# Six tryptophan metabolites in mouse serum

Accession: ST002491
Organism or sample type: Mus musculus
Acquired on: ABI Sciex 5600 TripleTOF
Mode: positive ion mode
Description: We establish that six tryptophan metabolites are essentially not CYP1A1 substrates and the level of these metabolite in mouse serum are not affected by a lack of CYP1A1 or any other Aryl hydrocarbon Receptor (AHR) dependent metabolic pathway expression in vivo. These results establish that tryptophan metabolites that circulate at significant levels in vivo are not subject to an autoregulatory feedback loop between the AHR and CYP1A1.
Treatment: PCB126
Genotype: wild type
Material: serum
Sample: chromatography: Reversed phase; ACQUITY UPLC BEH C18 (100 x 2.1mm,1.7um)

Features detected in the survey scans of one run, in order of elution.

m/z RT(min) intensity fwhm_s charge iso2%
213.1486 11.21 1.6e3 14 - -
253.1420 11.21 1.2e3 10 - -
289.1414 11.21 9.8e2 14 - -
441.2112 11.21 7.8e2 12 - -
255.1592 11.21 3.2e2 14 - -
570.3856 11.21 2.4e2 17 - -
542.3920 11.21 2.3e2 12 - -
468.3170 11.21 2.1e2 17 - -
173.0788 11.21 1.5e2 12 - -
257.1746 11.25 7.2e2 14 - -
193.1581 11.25 5.2e2 7 - -
97.9679 11.25 4.3e2 14 - -
448.2924 11.25 4.3e2 21 - -
299.1840 11.25 4.1e2 10 - -
343.2098 11.25 3.9e2 12 - -
131.9300 11.25 3.5e2 57 - -
964.8615 11.25 3.1e2 26 - -
235.1321 11.25 3.1e2 17 - -
325.2000 11.25 3.0e2 10 - -
298.1719 11.25 3.0e2 12 - -
429.2497 11.25 2.8e2 19 - -
500.3798 11.25 2.8e2 21 - -
274.1695 11.25 2.7e2 14 - -
271.1153 11.25 2.7e2 26 - -
254.1489 11.25 2.7e2 7 - -
61.0395 11.25 2.6e2 107 - -
110.0083 11.25 2.6e2 114 - -
360.2088 11.25 2.4e2 14 - -
374.2255 11.25 2.4e2 26 - -
252.1590 11.25 2.3e2 17 - -
194.1178 11.25 2.2e2 10 - -
338.2193 11.25 2.1e2 26 - -
431.2193 11.25 2.1e2 14 - -
641.4475 11.25 2.0e2 14 - -
56.0115 11.25 1.9e2 24 - -
125.9863 11.25 1.8e2 24 - -
61.0068 11.25 1.6e2 26 - -
69.9930 11.25 1.5e2 26 - -
185.0781 11.29 2.7e2 10 - -
368.2672 11.29 2.7e2 36 - -
